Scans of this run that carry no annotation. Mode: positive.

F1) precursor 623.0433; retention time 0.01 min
289.942; 47 | 331.952; 118 | 351.961; 70 | 393.969; 172 | 413.977; 99 | 415.973; 130 | 455.987; 155 | 457.983; 54 | 475.993; 221 | 477.990; 356 |
540.007; 999 | 541.009; 116 | 558.016; 347

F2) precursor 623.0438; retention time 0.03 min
125.991; 50 | 289.943; 48 | 331.953; 70 | 351.960; 64 | 353.955; 66 | 393.971; 154 | 413.978; 80 | 415.974; 86 | 455.988; 148 | 457.984; 60 |
475.994; 184 | 477.991; 367 | 478.985; 53 | 540.006; 999 | 541.011; 118 | 558.018; 290

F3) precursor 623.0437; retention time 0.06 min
331.954; 90 | 351.959; 65 | 353.954; 49 | 393.971; 140 | 413.974; 92 | 415.973; 108 | 455.987; 139 | 457.984; 53 | 475.990; 185 | 477.990; 304 |
478.994; 48 | 540.006; 999 | 541.010; 114 | 558.019; 257

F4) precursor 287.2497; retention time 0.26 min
70.066; 125 | 84.080; 71 | 100.039; 54 | 100.076; 999 | 144.101; 200 | 171.148; 87 | 185.093; 226

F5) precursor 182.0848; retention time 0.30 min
77.039; 177 | 91.054; 999 | 95.049; 344 | 107.049; 306 | 108.053; 45 | 117.057; 52 | 118.065; 80 | 119.049; 224 | 120.049; 44 | 123.043; 103 |
136.076; 117

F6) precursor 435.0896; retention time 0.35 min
86.097; 75 | 131.070; 62 | 132.102; 102 | 136.076; 55 | 156.981; 999 | 174.992; 712 | 193.003; 588 | 199.027; 71 | 204.031; 57 | 217.039; 177 |
224.079; 66 | 235.050; 77 | 253.062; 57 | 275.008; 204 | 293.018; 69 | 317.055; 193 | 319.153; 94 | 335.064; 116 | 337.163; 63

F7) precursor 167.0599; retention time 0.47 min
77.039; 256 | 79.054; 71 | 91.054; 226 | 93.070; 59 | 95.049; 83 | 103.054; 999 | 104.057; 111 | 105.045; 89 | 118.065; 40 | 120.081; 403 |
121.084; 45

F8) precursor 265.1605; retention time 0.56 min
100.075; 117 | 103.055; 142 | 120.081; 999 | 121.084; 93 | 166.087; 65

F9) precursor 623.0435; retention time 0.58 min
331.955; 69 | 349.966; 42 | 351.961; 50 | 352.947; 44 | 393.971; 172 | 413.978; 128 | 415.973; 97 | 455.990; 165 | 457.984; 51 | 475.995; 240 |
477.990; 341 | 478.991; 52 | 540.006; 999 | 541.008; 111 | 558.017; 261

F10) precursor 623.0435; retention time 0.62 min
331.953; 106 | 351.961; 65 | 373.967; 54 | 393.971; 179 | 413.977; 134 | 415.973; 124 | 455.985; 169 | 457.982; 54 | 475.996; 162 | 477.990; 414 |
478.990; 61 | 540.006; 999 | 541.010; 120 | 558.018; 371

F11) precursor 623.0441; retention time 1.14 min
289.946; 52 | 331.952; 111 | 351.961; 82 | 353.957; 51 | 393.970; 169 | 413.978; 108 | 415.972; 123 | 455.986; 132 | 457.979; 74 | 475.993; 202 |
477.988; 338 | 478.977; 45 | 540.006; 999 | 541.006; 113 | 558.016; 275

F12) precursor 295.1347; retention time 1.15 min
84.045; 72 | 86.095; 171 | 119.035; 53 | 120.081; 466 | 121.086; 113 | 127.008; 104 | 136.062; 999 | 145.032; 64 | 166.087; 119 | 209.065; 68 |
250.939; 89

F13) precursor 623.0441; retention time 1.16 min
269.936; 47 | 289.943; 59 | 331.952; 73 | 393.973; 222 | 413.979; 113 | 415.974; 142 | 455.988; 157 | 457.986; 65 | 475.990; 188 | 477.988; 420 |
540.006; 999 | 541.008; 135 | 558.018; 338

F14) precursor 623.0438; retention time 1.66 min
269.940; 46 | 289.942; 49 | 331.954; 87 | 351.960; 79 | 353.956; 71 | 391.977; 50 | 393.971; 220 | 413.976; 87 | 415.972; 124 | 455.988; 168 |
475.994; 161 | 477.989; 347 | 478.986; 42 | 540.006; 999 | 541.005; 104 | 558.015; 268

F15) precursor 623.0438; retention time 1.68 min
289.941; 46 | 331.954; 112 | 351.962; 79 | 393.972; 204 | 413.977; 92 | 415.974; 104 | 455.988; 206 | 457.984; 68 | 475.992; 229 | 477.990; 411 |
478.987; 51 | 540.006; 999 | 541.006; 115 | 558.016; 326

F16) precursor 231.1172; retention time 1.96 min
84.959; 114 | 112.923; 73 | 115.054; 95 | 116.061; 53 | 129.069; 64 | 130.065; 157 | 141.068; 47 | 142.064; 42 | 143.073; 999 | 144.076; 129 |
146.062; 57 | 154.065; 115 | 156.082; 289 | 157.089; 72 | 158.097; 467 | 168.081; 332

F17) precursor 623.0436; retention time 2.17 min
289.943; 43 | 329.957; 42 | 331.958; 81 | 351.962; 57 | 353.960; 62 | 393.971; 161 | 413.978; 143 | 415.973; 73 | 455.987; 164 | 457.983; 59 |
475.994; 170 | 477.989; 374 | 540.007; 999 | 541.010; 87 | 558.019; 294

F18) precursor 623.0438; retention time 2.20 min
287.949; 46 | 289.942; 79 | 331.954; 139 | 351.962; 54 | 353.955; 67 | 393.970; 165 | 395.970; 52 | 413.976; 114 | 415.973; 139 | 455.988; 177 |
457.986; 58 | 475.996; 237 | 477.990; 376 | 540.006; 999 | 541.007; 99 | 542.011; 49 | 558.017; 422

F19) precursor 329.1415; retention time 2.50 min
135.056; 440 | 137.071; 317 | 138.056; 231 | 147.058; 275 | 149.071; 717 | 150.078; 802 | 151.086; 382 | 159.091; 359 | 161.072; 999 | 162.077; 269 |
163.085; 374 | 164.094; 323 | 165.066; 556 | 166.075; 249 | 175.085; 248 | 176.096; 349 | 180.090; 215 | 181.060; 489 | 187.085; 703 | 188.092; 317 |
189.104; 217 | 195.075; 338 | 205.096; 469 | 207.077; 494 | 211.072; 531 | 233.090; 821 | 253.120; 275 | 279.096; 652

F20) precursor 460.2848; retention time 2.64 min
70.065; 364 | 72.080; 152 | 84.044; 186 | 84.080; 161 | 86.096; 649 | 102.053; 114 | 110.069; 205 | 116.071; 128 | 120.081; 274 | 129.105; 79 |
132.082; 114 | 145.026; 113 | 157.132; 116 | 159.112; 367 | 177.056; 259 | 187.108; 144 | 205.020; 94 | 211.037; 89 | 215.141; 204 | 221.081; 999 |
222.083; 163 | 223.026; 193 | 241.041; 156 | 259.049; 84 | 297.068; 119 | 298.069; 81 | 300.191; 119 | 403.143; 191

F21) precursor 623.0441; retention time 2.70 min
331.952; 56 | 351.962; 59 | 353.955; 81 | 393.969; 127 | 413.974; 63 | 415.973; 162 | 455.989; 115 | 475.995; 224 | 477.990; 367 | 540.007; 999 |
541.008; 93 | 558.017; 304

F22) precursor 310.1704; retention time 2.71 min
84.081; 68 | 86.097; 79 | 91.055; 128 | 103.055; 58 | 110.071; 62 | 115.053; 52 | 117.032; 47 | 119.049; 202 | 120.080; 50 | 124.049; 58 |
147.043; 254 | 164.051; 90 | 167.069; 738 | 168.074; 53 | 175.039; 672 | 179.071; 99 | 207.065; 216 | 251.090; 999

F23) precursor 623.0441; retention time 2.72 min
289.943; 57 | 331.953; 67 | 351.959; 51 | 393.971; 160 | 413.978; 135 | 415.974; 175 | 455.990; 197 | 457.982; 50 | 475.995; 178 | 477.990; 375 |
478.991; 50 | 540.007; 999 | 541.007; 124 | 558.017; 272 | 559.019; 64 | 602.019; 49

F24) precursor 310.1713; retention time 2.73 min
91.054; 84 | 118.042; 46 | 119.049; 244 | 147.044; 309 | 157.041; 65 | 163.038; 43 | 164.046; 92 | 167.072; 164 | 175.039; 674 | 176.044; 58 |
179.073; 49 | 207.065; 422 | 236.067; 59 | 251.091; 999 | 252.096; 129

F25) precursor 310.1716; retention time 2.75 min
91.054; 167 | 119.049; 312 | 147.045; 441 | 157.039; 57 | 162.029; 42 | 164.047; 125 | 167.070; 165 | 175.039; 719 | 176.044; 60 | 179.069; 49 |
207.065; 434 | 235.060; 60 | 236.069; 61 | 251.092; 999 | 252.092; 121

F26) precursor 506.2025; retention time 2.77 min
87.060; 71 | 119.072; 206 | 120.079; 154 | 134.061; 129 | 136.076; 523 | 137.079; 128 | 143.033; 87 | 146.060; 213 | 176.065; 61 | 187.149; 58 |
221.078; 79 | 225.091; 56 | 249.095; 61 | 252.103; 161 | 254.116; 122 | 255.119; 62 | 256.102; 115 | 269.127; 858 | 270.133; 79 | 298.105; 154 |
315.133; 999 | 316.136; 158 | 330.008; 61 | 387.170; 71 | 432.189; 81 | 433.171; 101 | 461.171; 115 | 478.198; 87

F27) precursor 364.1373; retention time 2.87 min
70.065; 46 | 84.045; 42 | 88.041; 61 | 120.079; 48 | 123.058; 51 | 138.057; 50 | 160.082; 49 | 161.055; 41 | 183.039; 46 | 189.086; 44 |
190.052; 81 | 202.005; 42 | 205.038; 160 | 217.042; 132 | 218.048; 160 | 227.074; 46 | 229.153; 55 | 250.040; 40 | 262.072; 42 | 285.073; 49 |
288.111; 152 | 306.126; 77 | 326.109; 116 | 327.115; 41 | 344.126; 114 | 346.119; 999 | 347.121; 314

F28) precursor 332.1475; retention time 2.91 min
136.055; 47 | 163.067; 53 | 176.074; 72 | 189.046; 135 | 191.061; 106 | 202.061; 43 | 203.062; 339 | 204.069; 392 | 205.077; 295 | 217.079; 45 |
218.086; 45 | 231.056; 398 | 231.093; 148 | 232.095; 52 | 245.109; 999 | 246.112; 153 | 268.144; 88 | 288.150; 394 | 289.154; 65 | 314.130; 251 |
315.131; 43

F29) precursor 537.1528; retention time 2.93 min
205.018; 640 | 223.028; 817 | 241.039; 999 | 242.038; 65 | 259.050; 120 | 371.080; 227 | 372.083; 42 | 389.087; 122 | 476.211; 58

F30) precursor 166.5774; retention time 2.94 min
84.959; 999 | 102.972; 285 | 103.055; 147 | 107.049; 359 | 108.052; 191 | 116.049; 458 | 118.029; 134 | 121.054; 159 | 124.085; 154 | 128.053; 152 |
130.030; 147 | 134.042; 180 | 135.044; 159 | 136.056; 907 | 137.059; 189 | 142.051; 138 | 147.037; 207 | 148.056; 617 | 151.007; 150 | 152.051; 186 |
154.065; 433 | 155.062; 295 | 156.060; 315 | 161.027; 509 | 163.065; 902

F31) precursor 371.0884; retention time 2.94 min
110.071; 51 | 120.081; 40 | 187.007; 151 | 189.044; 48 | 191.059; 45 | 203.062; 148 | 204.071; 184 | 205.020; 105 | 205.079; 172 | 223.027; 172 |
227.104; 42 | 231.092; 135 | 241.036; 120 | 245.109; 999 | 246.113; 69 | 268.146; 87 | 286.136; 62 | 288.152; 664 | 289.098; 42 | 289.154; 75 |
332.142; 151

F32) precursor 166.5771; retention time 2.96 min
56.965; 122 | 70.981; 45 | 77.039; 77 | 84.960; 999 | 89.015; 68 | 91.054; 90 | 94.041; 82 | 103.054; 63 | 107.029; 70 | 107.048; 227 |
109.022; 115 | 116.050; 123 | 118.029; 65 | 121.023; 110 | 121.064; 155 | 124.088; 76 | 125.027; 45 | 128.047; 84 | 130.030; 61 | 132.021; 63 |
134.041; 44 | 135.047; 64 | 136.055; 354 | 148.055; 165 | 155.062; 63 | 160.042; 78 | 161.026; 146 | 163.067; 197

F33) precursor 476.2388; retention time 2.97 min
86.098; 61 | 91.053; 46 | 143.115; 43 | 145.029; 50 | 177.053; 155 | 206.060; 70 | 221.081; 999 | 222.085; 183

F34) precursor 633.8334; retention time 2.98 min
70.066; 67 | 86.097; 104 | 90.055; 42 | 187.071; 86 | 187.108; 999 | 188.112; 122 | 298.121; 89 | 300.154; 382 | 301.161; 122 | 317.119; 82 |
318.115; 42 | 334.139; 64 | 372.195; 50 | 377.200; 45 | 413.201; 45 | 445.168; 68 | 445.230; 105 | 458.229; 46 | 616.307; 65 | 617.291; 47 |
632.333; 86 | 633.827; 42

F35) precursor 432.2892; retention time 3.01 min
70.066; 280 | 86.096; 484 | 89.060; 554 | 98.058; 224 | 107.049; 231 | 133.084; 999 | 143.120; 284 | 155.068; 294 | 185.093; 326 | 187.146; 368 |
193.083; 358 | 214.873; 200 | 216.145; 287 | 299.221; 210 | 418.234; 214

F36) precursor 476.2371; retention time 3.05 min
86.097; 116 | 110.071; 57 | 129.102; 60 | 136.070; 63 | 143.118; 60 | 146.031; 57 | 167.034; 46 | 173.130; 49 | 177.054; 82 | 200.137; 45 |
216.144; 62 | 221.081; 999 | 222.085; 123 | 247.063; 50 | 272.129; 53 | 326.124; 45 | 473.184; 52

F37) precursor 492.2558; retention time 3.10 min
70.065; 186 | 72.080; 117 | 74.059; 88 | 84.044; 80 | 84.081; 246 | 86.097; 239 | 87.054; 115 | 120.081; 297 | 129.103; 372 | 130.064; 137 |
144.084; 113 | 146.059; 83 | 159.113; 999 | 183.112; 105 | 187.107; 510 | 188.071; 976 | 189.073; 117 | 201.124; 84 | 205.098; 759 | 206.100; 141 |
226.121; 106 | 230.077; 143 | 260.143; 167 | 270.126; 121 | 288.156; 106 | 306.147; 578 | 307.151; 95 | 365.151; 90

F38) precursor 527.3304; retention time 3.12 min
70.065; 59 | 86.096; 112 | 141.102; 75 | 155.117; 45 | 183.113; 135 | 187.108; 463 | 188.112; 53 | 200.139; 999 | 201.143; 121 | 228.134; 614 |
341.214; 75

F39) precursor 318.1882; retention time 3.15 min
86.097; 96 | 117.058; 89 | 118.064; 50 | 123.043; 63 | 129.102; 50 | 130.066; 189 | 131.073; 71 | 132.080; 574 | 133.084; 53 | 142.065; 144 |
143.073; 65 | 144.081; 227 | 145.085; 52 | 146.060; 165 | 159.092; 999 | 160.078; 50 | 160.098; 104 | 170.059; 184 | 188.071; 315

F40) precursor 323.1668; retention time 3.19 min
70.064; 41 | 81.057; 50 | 96.081; 50 | 108.044; 41 | 120.079; 50 | 123.078; 46 | 124.075; 385 | 136.076; 776 | 137.079; 190 | 138.094; 70 |
164.070; 999 | 165.073; 87 | 182.077; 62 | 190.061; 48

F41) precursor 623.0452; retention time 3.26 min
331.954; 75 | 351.958; 62 | 353.955; 50 | 393.971; 157 | 413.978; 97 | 415.974; 106 | 455.987; 142 | 457.980; 61 | 475.993; 155 | 477.989; 332 |
478.995; 50 | 540.006; 999 | 541.009; 126 | 558.017; 276

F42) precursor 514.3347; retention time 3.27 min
70.066; 209 | 86.097; 197 | 110.072; 61 | 120.082; 72 | 145.093; 52 | 152.037; 63 | 183.151; 95 | 187.108; 999 | 187.144; 232 | 188.111; 76 |
189.112; 63 | 193.086; 69 | 197.131; 124 | 215.138; 151 | 300.191; 122 | 310.213; 68 | 321.091; 77

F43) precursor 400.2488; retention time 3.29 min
70.065; 553 | 72.081; 79 | 86.096; 154 | 112.087; 70 | 120.081; 999 | 121.085; 93 | 133.972; 54 | 139.087; 67 | 143.118; 633 | 157.098; 175 |
167.082; 61 | 171.112; 114 | 173.129; 115 | 175.119; 64 | 185.091; 152 | 217.133; 56 | 229.156; 85 | 255.145; 201 | 272.173; 275 | 273.177; 64 |
280.167; 77 | 289.171; 55 | 298.174; 80 | 331.215; 60 | 349.221; 57 | 392.743; 299 | 393.246; 188 | 393.745; 78

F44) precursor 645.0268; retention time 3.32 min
187.103; 289 | 214.155; 453 | 326.187; 207 | 343.201; 576 | 401.234; 193 | 428.286; 289 | 438.272; 786 | 439.274; 473 | 456.282; 698 | 457.282; 371 |
580.234; 205 | 585.515; 178 | 592.356; 175 | 642.383; 999 | 643.206; 184 | 643.388; 526

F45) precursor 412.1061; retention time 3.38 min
231.054; 290 | 314.130; 975 | 315.134; 190 | 332.140; 999 | 333.144; 212

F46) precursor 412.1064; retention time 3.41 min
123.045; 58 | 152.070; 75 | 231.057; 254 | 314.130; 758 | 315.137; 148 | 332.141; 999 | 333.146; 171

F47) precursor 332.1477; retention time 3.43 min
231.057; 999 | 232.060; 135 | 245.109; 60 | 249.069; 55 | 294.129; 49 | 314.131; 557 | 315.134; 85

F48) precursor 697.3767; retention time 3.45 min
129.103; 960 | 147.047; 999 | 195.112; 769 | 340.160; 986 | 517.311; 781

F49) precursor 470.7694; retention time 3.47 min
120.080; 46 | 304.153; 999 | 305.157; 223 | 348.142; 82 | 428.229; 209

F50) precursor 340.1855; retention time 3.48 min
125.061; 299 | 125.082; 265 | 164.070; 999 | 165.073; 216 | 171.058; 198 | 188.070; 244 | 228.106; 324 | 278.985; 212 | 337.670; 456

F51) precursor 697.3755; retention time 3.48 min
229.149; 984 | 623.422; 999 | 664.256; 880

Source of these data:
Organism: Homo sapiens
Acquired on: maXis
Study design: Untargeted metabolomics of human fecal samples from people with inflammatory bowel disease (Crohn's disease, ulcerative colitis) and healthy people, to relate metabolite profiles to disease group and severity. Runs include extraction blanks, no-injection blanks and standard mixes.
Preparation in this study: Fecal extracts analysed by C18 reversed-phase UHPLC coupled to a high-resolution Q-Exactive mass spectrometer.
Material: feces
Clinical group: Crohn's disease
Project: IBD Severity Part 2 Human Samples
